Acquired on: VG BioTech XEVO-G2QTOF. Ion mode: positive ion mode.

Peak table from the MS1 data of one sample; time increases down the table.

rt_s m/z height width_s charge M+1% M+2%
722 236.140 3.9e2 1 - - -
722 881.594 7.5e2 4 - - -
722 794.562 3.2e2 1 - - -
722 338.339 5.1e2 1 - - -
722 662.472 3.3e2 2 - - -
722 526.314 3.3e2 1 - - -
722 207.158 3.2e2 5 - - -
722 705.478 5.7e2 1 - - -
722 124.087 4.5e2 1 - - -
722 128.109 4.1e2 1 - - -
722 158.116 3.2e2 1 - - -
722 793.530 6.2e2 1 - - -
722 153.141 3.9e2 1 - - -
722 485.366 3.3e2 1 - - -
723 925.628 6.7e2 4 1 61 -
723 485.359 4.2e2 2 - - -
723 749.534 4.2e2 1 - - -
723 124.090 3.5e2 1 - - -
723 130.158 6.4e2 2 - - -
723 124.085 3.6e2 1 - - -
723 706.489 3.4e2 1 - - -
723 171.149 5.9e2 2 - - -
723 485.350 3.2e2 1 1 47 28
723 617.438 7.4e2 3 - - -
723 529.387 5.1e2 4 - - -
723 573.422 4.7e2 1 - - -
723 529.393 4.3e2 1 - - -
724 705.503 5.0e2 1 - - -
724 124.087 4.0e2 1 - - -
724 349.173 3.2e2 1 - - -
724 367.189 3.5e2 1 - - -
724 705.489 8.2e2 1 - - -
724 104.107 7.0e2 6 - - -
724 289.141 5.8e2 2 - - -
724 351.200 3.8e2 1 - - -
724 171.151 3.7e2 1 - - -
724 881.574 3.2e2 4 - - -
724 354.413 4.2e2 1 - - -
724 706.501 3.2e2 1 - - -
725 254.156 4.5e2 1 - - -
725 130.161 3.9e2 1 - - -
725 837.588 3.9e2 1 - - -
725 573.412 5.7e2 1 - - -
725 749.518 5.4e2 1 - - -
725 335.201 4.9e2 1 - - -
725 171.145 3.9e2 1 - - -
725 236.962 4.0e2 3 - - -
725 242.285 4.1e2 1 - - -
725 367.189 4.0e2 1 - - -
725 112.086 3.4e2 2 - - -
726 617.442 5.9e2 1 - - -
726 705.494 4.5e2 3 - - -
726 525.227 3.6e2 1 - - -
726 529.396 3.6e2 0 - - -
726 153.138 6.1e2 8 - - -
726 354.414 3.5e2 0 - - -
726 153.141 4.7e2 1 - - -
726 881.605 3.2e2 2 - - -
726 365.170 3.9e2 1 - - -
726 749.511 3.2e2 1 1 54 -
726 242.283 3.7e2 1 - - -
726 525.222 3.4e2 1 - - -
726 705.505 4.2e2 1 - - -
726 182.192 3.4e2 1 - - -
727 428.386 3.4e2 1 - - -
727 335.198 4.5e2 2 - - -
727 427.379 6.0e2 3 - - -
727 234.966 3.7e2 1 - - -
727 367.184 3.8e2 1 - - -
728 236.142 5.0e2 1 - - -
728 234.961 4.7e2 3 - - -
728 351.192 4.2e2 2 - - -
728 349.177 4.2e2 2 - - -
729 525.223 3.6e2 2 - - -
729 367.186 4.1e2 2 - - -
729 427.374 6.0e2 2 - - -
729 124.087 5.2e2 6 - - -
729 251.183 3.5e2 1 - - -
730 335.200 4.1e2 1 - - -
730 466.331 4.0e2 1 - - -
730 236.144 3.8e2 1 - - -
730 254.154 4.2e2 1 - - -
730 354.408 5.7e2 4 - - -
731 112.086 4.1e2 3 - - -
731 349.177 4.8e2 2 - - -
731 254.154 4.5e2 1 - - -
731 351.190 3.3e2 1 - - -
732 124.086 4.7e2 1 - - -
732 207.158 3.5e2 0 - - -
733 365.171 3.6e2 2 - - -
733 289.140 5.5e2 4 - - -
733 234.963 5.1e2 5 - - -
734 367.188 4.0e2 1 - - -
734 335.201 3.7e2 1 1 32 -
734 365.164 3.6e2 1 - - -
735 153.137 6.0e2 2 - - -
735 128.106 5.4e2 4 - - -
735 236.963 5.0e2 4 - - -
735 146.976 3.7e2 1 - - -
735 251.184 3.6e2 2 - - -
735 254.154 4.6e2 1 - - -
735 349.177 5.0e2 4 - - -
735 351.189 3.5e2 2 - - -
736 112.087 4.4e2 1 - - -
736 525.229 3.5e2 1 - - -
736 289.136 3.9e2 0 - - -
736 171.152 3.8e2 1 - - -
736 367.187 3.2e2 2 - - -
736 171.148 5.2e2 10 - - -
736 351.198 3.4e2 1 - - -
737 354.409 4.8e2 5 - - -
737 254.153 3.5e2 1 - - -
737 525.221 3.4e2 1 - - -
737 351.189 3.4e2 1 - - -
737 207.156 3.5e2 1 - - -
738 349.175 4.2e2 3 - - -
738 130.158 5.6e2 3 - - -
738 112.087 4.1e2 2 - - -
738 242.286 3.3e2 1 - - -
738 365.169 3.9e2 1 - - -
738 335.193 3.4e2 1 - - -
738 335.197 3.9e2 3 - - -
738 236.961 3.9e2 2 - - -
738 349.180 4.6e2 1 - - -
739 289.140 6.3e2 3 - - -
739 354.408 4.2e2 1 - - -
739 124.083 3.5e2 1 - - -
739 236.964 4.8e2 2 - - -
740 171.149 5.1e2 3 - - -
741 130.161 3.8e2 1 - - -
741 349.181 3.3e2 1 - - -
741 128.107 5.6e2 2 - - -
741 289.137 4.6e2 1 - - -
741 354.412 4.2e2 2 - - -
741 525.225 4.1e2 1 - - -
741 349.175 5.4e2 1 - - -
741 367.192 3.5e2 1 - - -
741 130.158 5.7e2 1 - - -
741 351.196 3.8e2 1 - - -
742 236.961 5.8e2 2 - - -
742 240.157 4.3e2 1 - - -
742 234.963 5.2e2 2 - - -
742 367.179 3.4e2 1 - - -
742 351.189 3.4e2 0 - - -
742 367.185 3.5e2 3 - - -
743 349.169 3.5e2 1 - - -
743 153.135 4.5e2 1 - - -
744 525.223 3.2e2 0 - - -
744 153.138 6.0e2 4 - - -
744 234.961 5.1e2 2 - - -
745 158.115 3.3e2 0 - - -
745 289.142 5.9e2 3 - - -
745 351.193 4.1e2 5 - - -
745 354.406 3.7e2 1 - - -
745 335.203 5.3e2 1 - - -
745 130.160 4.3e2 1 - - -
746 234.964 6.2e2 2 - - -
746 335.197 4.9e2 1 1 19 -
746 354.411 5.9e2 2 - - -
746 559.089 4.0e2 1 - - -
746 171.149 5.8e2 1 - - -
746 349.179 3.7e2 1 - - -
747 171.146 5.4e2 1 - - -
747 536.174 4.0e2 1 - - -
747 558.087 5.0e2 2 - - -
747 130.158 5.8e2 4 - - -
747 537.169 3.6e2 3 - - -
747 207.158 3.3e2 4 - - -
749 558.098 6.3e2 4 - - -
749 349.184 4.1e2 3 - - -
749 254.152 3.8e2 2 - - -
750 112.088 4.4e2 0 - - -
750 349.176 4.1e2 3 - - -
750 153.141 3.9e2 1 - - -
750 536.163 7.1e2 3 - - -
750 354.408 4.7e2 3 - - -
750 351.188 3.6e2 1 - - -
751 289.142 5.5e2 1 - - -
751 365.171 4.0e2 1 - - -
751 559.095 4.9e2 2 - - -
751 536.168 5.3e2 1 - - -
752 171.150 6.1e2 1 - - -
752 558.097 4.2e2 1 - - -
752 536.161 3.9e2 1 - - -
753 367.184 3.4e2 1 - - -
753 354.411 4.8e2 3 - - -
753 557.097 7.6e2 2 - - -
753 171.148 4.8e2 2 - - -
753 525.222 4.0e2 1 - - -
753 242.285 3.5e2 1 - - -
754 349.179 4.9e2 2 1 24 -
754 245.113 9.4e2 3 - - -
754 335.192 3.9e2 1 - - -
754 365.170 3.5e2 1 - - -
755 128.105 4.8e2 2 - - -
755 240.160 4.4e2 1 - - -
755 130.158 8.6e2 4 - - -
755 236.142 4.2e2 3 - - -
755 351.193 4.1e2 3 - - -
756 349.177 3.9e2 2 - - -
756 182.190 4.7e2 2 - - -
756 225.169 3.4e2 3 - - -
756 289.144 5.0e2 2 - - -
756 171.150 4.6e2 3 - - -
757 351.186 3.7e2 1 - - -
757 202.179 4.5e2 4 - - -
757 225.173 3.7e2 2 - - -
757 289.140 6.4e2 3 - - -
757 240.159 3.2e2 1 - - -
758 171.146 4.2e2 1 - - -
758 182.193 3.3e2 2 - - -
758 236.962 6.6e2 5 - - -
759 254.153 4.8e2 2 - - -
759 236.143 3.9e2 1 - - -
759 351.193 3.4e2 1 - - -
760 234.963 6.0e2 9 - - -
761 289.145 4.2e2 1 - - -
761 351.192 3.5e2 1 - - -
761 349.180 4.6e2 2 - - -
761 153.136 5.5e2 0 - - -
761 335.199 3.2e2 1 - - -
761 234.960 5.8e2 1 - - -
761 171.148 5.7e2 5 - - -
761 153.138 5.4e2 1 - - -
761 225.169 3.4e2 2 - - -
762 251.186 3.4e2 0 - - -
762 335.193 3.2e2 2 - - -
762 234.964 5.3e2 2 - - -
763 349.180 4.7e2 1 1 27 -
763 236.963 5.5e2 3 - - -
764 289.141 7.3e2 3 - - -
764 335.191 4.1e2 2 - - -
765 234.962 4.8e2 2 - - -
765 335.195 4.8e2 1 - - -
765 153.138 3.8e2 2 - - -
765 124.087 7.8e2 3 - - -
765 236.960 5.4e2 2 - - -
765 349.175 4.5e2 1 - - -
766 391.044 8.9e2 1 - - -
766 392.053 4.8e2 1 - - -
766 110.007 8.2e2 1 - - -
766 975.521 6.6e2 1 1 46 -
766 152.034 6.5e2 1 - - -
766 137.966 6.0e2 1 - - -
766 409.185 5.8e2 1 - - -
766 382.924 5.6e2 1 - - -
766 99.511 5.5e2 1 - - -
766 441.125 5.5e2 1 - - -
766 438.048 5.4e2 1 - - -
766 337.081 3.8e2 1 - - -
766 351.067 3.3e2 0 - - -
767 190.980 9.5e2 0 - - -
767 313.904 8.0e2 2 - - -
767 453.206 7.7e2 1 - - -
767 158.117 7.0e2 1 - - -
767 125.970 6.1e2 0 - - -
767 393.059 5.6e2 1 - - -
767 182.022 4.9e2 1 - - -
767 226.012 4.4e2 1 - - -
767 94.545 4.0e2 2 - - -
767 143.051 3.9e2 1 - - -
767 954.624 3.4e2 1 - - -
767 335.077 8.6e2 1 - - -
767 365.154 6.5e2 1 - - -
767 411.094 6.3e2 1 - - -
767 138.054 5.9e2 1 - - -
767 249.123 5.6e2 1 - - -
767 180.001 5.6e2 1 - - -
767 121.064 5.1e2 1 - - -
767 366.116 4.9e2 1 - - -
767 116.072 4.6e2 1 - - -
767 219.026 4.6e2 1 - - -
767 203.562 7.0e2 1 - - -
767 183.959 4.5e2 1 - - -
767 127.038 8.8e2 1 - - -
767 145.049 6.9e2 1 - - -
767 392.042 6.7e2 1 - - -
767 343.921 6.7e2 1 - - -
767 236.992 6.3e2 1 - - -
767 399.042 5.6e2 1 - - -
767 275.993 4.8e2 1 - - -
767 279.005 3.7e2 1 - - -
767 201.021 3.3e2 1 - - -
767 220.538 9.3e2 1 - - -
767 282.996 8.3e2 1 - - -
767 161.023 5.4e2 1 - - -
767 355.097 5.0e2 1 - - -
767 221.537 3.9e2 1 - - -
767 353.089 3.8e2 2 - - -
767 85.028 3.4e2 1 - - -
767 314.909 3.3e2 1 - - -
767 498.762 3.2e2 1 - - -
767 148.060 9.4e2 2 - - -
767 224.991 8.6e2 2 - - -
767 282.991 7.8e2 1 - - -
767 153.032 7.3e2 1 - - -
767 278.015 4.7e2 1 - - -
767 176.967 4.4e2 1 - - -
767 465.167 3.7e2 1 - - -
767 218.979 3.4e2 1 - - -
767 302.899 8.5e2 1 - - -
767 110.008 5.9e2 1 - - -
767 95.043 5.1e2 2 - - -
767 279.000 4.1e2 1 - - -
767 97.028 3.6e2 2 - - -
768 153.959 5.1e2 2 - - -
768 174.956 4.8e2 1 - - -
768 272.003 3.6e2 1 - - -
768 201.024 3.4e2 1 - - -
768 191.021 3.2e2 1 - - -
768 181.988 9.5e2 2 - - -
768 200.025 8.8e2 1 - - -
768 143.980 7.9e2 1 - - -
768 109.521 7.8e2 1 - - -
768 497.253 6.6e2 1 2 54 -
768 137.963 5.9e2 2 - - -
768 293.889 5.0e2 1 - - -
768 180.004 4.8e2 2 - - -
768 125.972 4.2e2 1 - - -
768 257.943 3.5e2 1 - - -
768 132.531 6.7e2 2 - - -
768 99.969 6.2e2 1 - - -
768 99.512 7.4e2 3 - - -
768 190.976 5.1e2 1 - - -
768 231.974 4.8e2 2 - - -
768 125.987 4.7e2 1 - - -
768 291.977 3.8e2 2 - - -
768 293.885 8.4e2 1 - - -
768 89.506 7.7e2 2 - - -
768 343.925 4.2e2 1 - - -
768 113.517 4.2e2 3 - - -
768 332.916 3.5e2 1 - - -
768 179.030 3.2e2 1 - - -
768 114.016 8.8e2 2 - - -
768 154.966 8.8e2 3 - - -
768 91.007 8.6e2 1 - - -
768 92.003 6.5e2 2 - - -
768 289.981 6.2e2 2 - - -
768 92.502 5.3e2 2 - - -
768 169.974 3.6e2 1 - - -
768 138.979 4.8e2 1 - - -
768 154.987 4.7e2 1 - - -
768 89.008 4.0e2 2 - - -
768 125.984 3.3e2 1 - - -
768 165.984 3.3e2 1 - - -
768 167.011 5.8e2 1 - - -
768 302.894 5.2e2 1 - - -
768 117.959 5.0e2 2 - - -
768 98.961 4.2e2 1 - - -
768 126.972 3.3e2 1 - - -
768 498.257 4.3e2 2 - - -
769 158.001 7.7e2 1 - - -
769 102.033 5.5e2 2 - - -
769 176.954 5.4e2 2 - - -
769 158.985 8.2e2 3 - - -
769 174.956 6.8e2 2 - - -
769 284.911 6.4e2 2 - - -
769 313.902 3.8e2 0 - - -
769 203.972 5.7e2 1 - - -
769 167.013 5.0e2 2 - - -
769 176.950 4.5e2 1 - - -
769 106.088 3.6e2 1 - - -
769 113.519 3.6e2 1 - - -
769 169.975 4.7e2 1 - - -
769 153.957 3.3e2 1 - - -
769 256.916 6.9e2 2 - - -
769 165.986 3.3e2 1 - - -
769 160.983 3.8e2 4 - - -
769 313.911 3.2e2 1 - - -
770 242.982 3.3e2 1 - - -
770 182.986 7.3e2 4 - - -
770 158.982 3.3e2 1 - - -
770 169.978 4.4e2 2 - - -
771 132.532 3.7e2 1 - - -
771 154.962 4.2e2 1 - - -
771 174.957 3.7e2 2 - - -
771 106.087 3.9e2 1 - - -
771 125.964 3.4e2 2 - - -
772 158.984 3.4e2 2 - - -
772 186.958 3.3e2 2 - - -
772 169.975 4.8e2 2 - - -
772 143.957 4.5e2 1 - - -
772 156.990 7.1e2 2 - - -
772 140.949 5.5e2 1 - - -
773 167.997 9.4e2 4 - - -
773 165.983 7.6e2 3 - - -
773 182.983 7.1e2 1 - - -
773 130.965 4.4e2 2 - - -
773 224.989 3.3e2 2 - - -
773 131.530 3.5e2 1 - - -
773 149.987 7.9e2 3 - - -
773 102.012 4.5e2 3 - - -
773 224.986 3.2e2 2 - - -
773 130.007 8.9e2 3 - - -
773 140.951 4.4e2 1 - - -
773 154.990 6.2e2 3 - - -
773 176.953 5.2e2 1 - - -
774 172.956 6.0e2 1 - - -
774 149.988 4.9e2 2 - - -
774 284.911 4.2e2 1 - - -
